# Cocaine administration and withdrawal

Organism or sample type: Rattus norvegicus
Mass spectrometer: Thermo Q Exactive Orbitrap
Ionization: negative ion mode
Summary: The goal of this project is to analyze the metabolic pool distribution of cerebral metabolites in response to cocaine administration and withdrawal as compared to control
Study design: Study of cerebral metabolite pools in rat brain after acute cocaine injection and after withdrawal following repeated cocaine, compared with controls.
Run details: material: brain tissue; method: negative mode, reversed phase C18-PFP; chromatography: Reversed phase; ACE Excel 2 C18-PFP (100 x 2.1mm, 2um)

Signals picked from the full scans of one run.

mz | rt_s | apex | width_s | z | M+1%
959.3 | 372 | 1.4e4 | 7 | - | -
854.2 | 372 | 1.4e4 | 4 | - | -
984.5 | 372 | 8.6e3 | 3 | - | -
801.5 | 372 | 7.2e3 | 5 | - | -
228.4 | 372 | 6.2e3 | 10 | - | -
841.8 | 372 | 6.0e3 | 4 | - | -
939.2 | 373 | 1.7e4 | 9 | - | -
906.9 | 373 | 1.3e4 | 5 | - | -
883.0 | 373 | 1.1e4 | 3 | - | -
637.3 | 373 | 1.1e4 | 4 | - | -
691.5 | 373 | 1.0e4 | 4 | - | -
843.1 | 373 | 9.8e3 | 3 | - | -
828.7 | 373 | 7.6e3 | 3 | - | -
954.6 | 373 | 7.5e3 | 7 | - | -
476.4 | 373 | 5.8e3 | 4 | - | -
800.0 | 373 | 5.7e3 | 6 | - | -
651.0 | 373 | 5.6e3 | 5 | - | -
535.6 | 373 | 5.4e3 | 3 | 1 | 50
857.6 | 373 | 3.3e4 | 5 | - | -
913.0 | 373 | 2.0e4 | 3 | - | -
398.8 | 373 | 1.6e4 | 3 | - | -
355.1 | 373 | 1.4e4 | 2 | - | -
372.8 | 373 | 1.3e4 | 5 | - | -
794.9 | 373 | 1.1e4 | 5 | - | -
934.4 | 373 | 8.5e3 | 9 | 1 | 84
706.6 | 373 | 8.1e3 | 4 | - | -
400.0 | 373 | 7.5e3 | 2 | - | -
117.0 | 373 | 5.5e3 | 8 | - | -
864.3 | 374 | 2.7e4 | 5 | - | -
942.0 | 374 | 2.3e4 | 8 | 1 | 76
964.0 | 374 | 2.0e4 | 3 | 1 | 61
918.2 | 374 | 1.6e4 | 11 | - | -
977.9 | 374 | 1.4e4 | 4 | - | -
971.7 | 374 | 1.3e4 | 5 | - | -
771.0 | 374 | 1.3e4 | 4 | - | -
970.1 | 374 | 1.2e4 | 4 | - | -
843.6 | 374 | 1.0e4 | 5 | - | -
993.9 | 374 | 8.9e3 | 4 | - | -
991.5 | 374 | 8.8e3 | 4 | 1 | 87
373.7 | 374 | 8.5e3 | 4 | - | -
961.5 | 374 | 8.3e3 | 2 | - | -
752.7 | 374 | 6.8e3 | 5 | 1 | 49
989.4 | 374 | 6.8e3 | 5 | - | -
738.7 | 374 | 5.4e3 | 4 | - | -
940.8 | 374 | 2.0e4 | 4 | - | -
730.2 | 374 | 1.5e4 | 5 | 1 | 45
982.0 | 374 | 1.3e4 | 5 | - | -
911.7 | 374 | 1.3e4 | 3 | - | -
879.3 | 374 | 1.3e4 | 21 | 1 | 56
945.9 | 374 | 1.2e4 | 3 | - | -
960.8 | 374 | 1.1e4 | 9 | - | -
985.0 | 374 | 1.1e4 | 6 | 1 | 90
975.2 | 374 | 1.1e4 | 3 | 1 | 88
945.0 | 374 | 9.8e3 | 5 | - | -
392.7 | 374 | 9.6e3 | 7 | - | -
967.0 | 374 | 8.9e3 | 10 | - | -
990.6 | 374 | 8.5e3 | 3 | - | -
372.5 | 374 | 7.3e3 | 4 | - | -
301.3 | 374 | 6.1e3 | 2 | - | -
766.8 | 374 | 5.8e3 | 2 | - | -
914.1 | 374 | 3.3e4 | 5 | - | -
978.3 | 374 | 1.8e4 | 5 | - | -
958.0 | 374 | 1.7e4 | 10 | - | -
997.7 | 374 | 1.4e4 | 3 | 1 | 81
692.2 | 374 | 1.4e4 | 2 | - | -
929.3 | 374 | 1.2e4 | 5 | - | -
941.2 | 374 | 9.8e3 | 2 | - | -
805.5 | 374 | 8.2e3 | 4 | - | -
969.6 | 374 | 8.1e3 | 4 | - | -
973.3 | 374 | 7.7e3 | 2 | - | -
221.0 | 374 | 6.0e3 | 4 | - | -
115.0 | 375 | 1.9e4 | 21 | - | -
980.1 | 375 | 1.7e4 | 4 | 1 | 60
952.1 | 375 | 1.3e4 | 7 | 1 | 77
997.3 | 375 | 1.1e4 | 4 | 1 | 84
919.9 | 375 | 1.0e4 | 3 | 1 | 32
996.3 | 375 | 7.7e3 | 2 | - | -
994.7 | 375 | 7.4e3 | 5 | - | -
264.7 | 375 | 1.1e4 | 4 | - | -
988.7 | 375 | 8.2e3 | 2 | - | -
827.5 | 375 | 6.0e3 | 3 | - | -
767.2 | 375 | 5.6e3 | 2 | - | -
250.8 | 376 | 2.4e4 | 6 | - | -
334.7 | 376 | 2.1e4 | 5 | - | -
378.8 | 376 | 9.4e3 | 6 | - | -
348.7 | 376 | 7.5e3 | 4 | - | -
590.3 | 376 | 5.6e3 | 3 | - | -
356.7 | 376 | 2.9e4 | 5 | 1 | 12
228.8 | 376 | 1.7e4 | 7 | - | -
272.8 | 376 | 1.5e4 | 5 | - | -
506.9 | 376 | 1.4e4 | 4 | 1 | 29
440.0 | 376 | 1.4e4 | 4 | - | -
370.8 | 376 | 1.1e4 | 4 | - | -
348.0 | 376 | 9.0e3 | 3 | - | -
286.9 | 376 | 8.5e3 | 5 | - | -
389.7 | 376 | 6.1e3 | 3 | - | -
206.8 | 376 | 5.9e3 | 7 | - | -
484.7 | 377 | 2.6e4 | 3 | 1 | 10
454.6 | 377 | 7.1e3 | 5 | - | -
436.9 | 377 | 6.9e3 | 5 | - | -
431.7 | 377 | 6.3e3 | 3 | - | -
440.6 | 377 | 2.4e4 | 5 | 1 | 10
101.0 | 377 | 1.6e4 | 11 | - | -
612.9 | 377 | 9.5e3 | 4 | - | -
167.0 | 377 | 8.8e3 | 6 | - | -
590.6 | 377 | 8.2e3 | 4 | 1 | 20
356.0 | 377 | 5.8e3 | 5 | - | -
416.9 | 377 | 5.7e3 | 6 | - | -
185.0 | 378 | 1.4e4 | 8 | - | -
189.0 | 378 | 6.5e3 | 7 | - | -
145.0 | 378 | 1.9e4 | 8 | - | -
350.8 | 380 | 6.2e3 | 6 | - | -
244.9 | 382 | 5.7e3 | 6 | - | -
255.2 | 385 | 3.4e4 | 2 | 1 | 24
281.3 | 385 | 2.2e4 | 2 | 1 | 26
279.2 | 392 | 1.0e4 | 2 | - | -
279.2 | 402 | 2.8e4 | 2 | - | -
255.2 | 402 | 2.5e4 | 2 | 1 | 22
281.3 | 402 | 1.4e4 | 2 | 1 | 16
279.2 | 415 | 8.3e3 | 2 | 1 | 23
